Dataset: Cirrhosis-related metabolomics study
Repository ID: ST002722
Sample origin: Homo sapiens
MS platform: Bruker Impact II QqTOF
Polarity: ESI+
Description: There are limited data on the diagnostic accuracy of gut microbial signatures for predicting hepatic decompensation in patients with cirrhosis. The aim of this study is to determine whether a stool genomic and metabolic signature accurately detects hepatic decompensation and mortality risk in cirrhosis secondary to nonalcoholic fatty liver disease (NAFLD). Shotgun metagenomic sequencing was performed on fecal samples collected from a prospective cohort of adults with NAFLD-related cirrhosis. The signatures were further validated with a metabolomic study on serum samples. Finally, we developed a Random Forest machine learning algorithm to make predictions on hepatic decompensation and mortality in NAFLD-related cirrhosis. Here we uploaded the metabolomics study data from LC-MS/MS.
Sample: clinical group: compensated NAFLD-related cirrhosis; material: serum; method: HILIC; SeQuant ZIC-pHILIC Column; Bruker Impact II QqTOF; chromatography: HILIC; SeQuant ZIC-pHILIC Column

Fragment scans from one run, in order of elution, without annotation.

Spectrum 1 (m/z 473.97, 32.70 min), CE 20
40-100%	473.96,464.96

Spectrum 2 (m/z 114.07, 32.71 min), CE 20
40-100%	114.07,70.07

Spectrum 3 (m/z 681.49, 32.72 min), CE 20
40-100%	663.46,664.47
10-40%	607.40,665.47,608.40

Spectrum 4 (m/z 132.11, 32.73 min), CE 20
40-100%	86.10

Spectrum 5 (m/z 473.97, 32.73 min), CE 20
40-100%	464.96,473.96

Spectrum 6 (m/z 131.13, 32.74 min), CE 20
40-100%	86.10

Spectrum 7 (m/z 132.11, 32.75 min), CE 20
40-100%	86.10
10-40%	89.07

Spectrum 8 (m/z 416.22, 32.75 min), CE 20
40-100%	119.09

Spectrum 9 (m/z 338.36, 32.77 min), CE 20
40-100%	90.06,338.35

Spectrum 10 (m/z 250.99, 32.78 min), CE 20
40-100%	223.98,242.00,196.97,250.99

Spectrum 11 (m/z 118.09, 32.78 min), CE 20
40-100%	72.08

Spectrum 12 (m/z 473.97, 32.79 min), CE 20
40-100%	473.97

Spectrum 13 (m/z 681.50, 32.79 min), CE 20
40-100%	663.46,664.47
10-40%	607.40,665.48,608.41

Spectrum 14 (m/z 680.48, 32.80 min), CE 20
40-100%	663.46
10-40%	664.47,607.40,665.47

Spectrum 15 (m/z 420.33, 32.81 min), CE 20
40-100%	171.14

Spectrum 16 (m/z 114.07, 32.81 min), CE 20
40-100%	114.07,70.07

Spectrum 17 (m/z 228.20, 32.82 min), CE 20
40-100%	95.09,81.07,67.06,109.11

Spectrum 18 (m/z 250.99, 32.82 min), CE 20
40-100%	223.98,241.99,196.97,250.99

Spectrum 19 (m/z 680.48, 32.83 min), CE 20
40-100%	663.46,664.47
10-40%	607.40,665.47

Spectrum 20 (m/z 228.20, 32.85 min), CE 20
40-100%	95.09,81.07

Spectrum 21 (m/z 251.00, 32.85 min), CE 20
40-100%	223.98,241.99,196.97,250.99

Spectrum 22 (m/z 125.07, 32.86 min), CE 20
40-100%	125.08

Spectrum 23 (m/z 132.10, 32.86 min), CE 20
40-100%	86.10

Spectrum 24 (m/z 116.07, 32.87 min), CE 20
40-100%	72.08
10-40%	70.07,114.07

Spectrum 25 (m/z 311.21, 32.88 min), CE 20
40-100%	91.06,311.21
10-40%	149.03

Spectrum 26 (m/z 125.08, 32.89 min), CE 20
40-100%	125.08,84.05

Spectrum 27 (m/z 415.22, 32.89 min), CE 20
40-100%	119.09

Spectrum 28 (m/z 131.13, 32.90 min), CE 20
40-100%	86.10
10-40%	131.12

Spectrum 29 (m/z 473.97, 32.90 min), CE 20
40-100%	473.96,464.97

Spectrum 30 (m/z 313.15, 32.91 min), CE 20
40-100%	91.06
10-40%	311.21

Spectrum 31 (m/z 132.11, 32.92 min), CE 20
40-100%	86.10

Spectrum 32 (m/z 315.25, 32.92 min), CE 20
40-100%	91.06,315.24

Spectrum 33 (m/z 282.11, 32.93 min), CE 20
40-100%	282.11,265.01,73.03

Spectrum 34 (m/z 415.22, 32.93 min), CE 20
40-100%	119.09

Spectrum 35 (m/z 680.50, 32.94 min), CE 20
40-100%	663.46,664.47
10-40%	607.40,665.47

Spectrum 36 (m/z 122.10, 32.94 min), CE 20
40-100%	122.10

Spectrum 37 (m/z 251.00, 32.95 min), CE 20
40-100%	223.98,241.99,196.97
10-40%	250.99

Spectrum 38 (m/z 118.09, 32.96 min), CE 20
40-100%	72.08

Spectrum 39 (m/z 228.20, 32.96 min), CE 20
40-100%	95.09,109.10,67.06,81.07

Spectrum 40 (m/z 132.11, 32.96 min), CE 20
40-100%	86.10
10-40%	89.08

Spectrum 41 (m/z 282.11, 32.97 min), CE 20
40-100%	282.11,73.03,265.01

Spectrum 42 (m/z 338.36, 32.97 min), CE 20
40-100%	90.06,338.35

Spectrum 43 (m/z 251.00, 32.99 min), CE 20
40-100%	223.98,241.99,196.97,251.00

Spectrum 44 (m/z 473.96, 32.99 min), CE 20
40-100%	473.97,464.97

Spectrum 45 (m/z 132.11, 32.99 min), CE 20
40-100%	86.10

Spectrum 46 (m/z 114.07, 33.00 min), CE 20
40-100%	114.07,70.07

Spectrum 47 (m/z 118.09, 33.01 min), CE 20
40-100%	72.08

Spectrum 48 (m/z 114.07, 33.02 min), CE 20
40-100%	70.07,114.07

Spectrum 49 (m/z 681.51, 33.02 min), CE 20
40-100%	663.46,664.47
10-40%	607.40,665.47,608.40

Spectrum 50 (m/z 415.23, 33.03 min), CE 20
40-100%	119.09

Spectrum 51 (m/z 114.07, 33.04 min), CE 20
40-100%	70.07,114.07
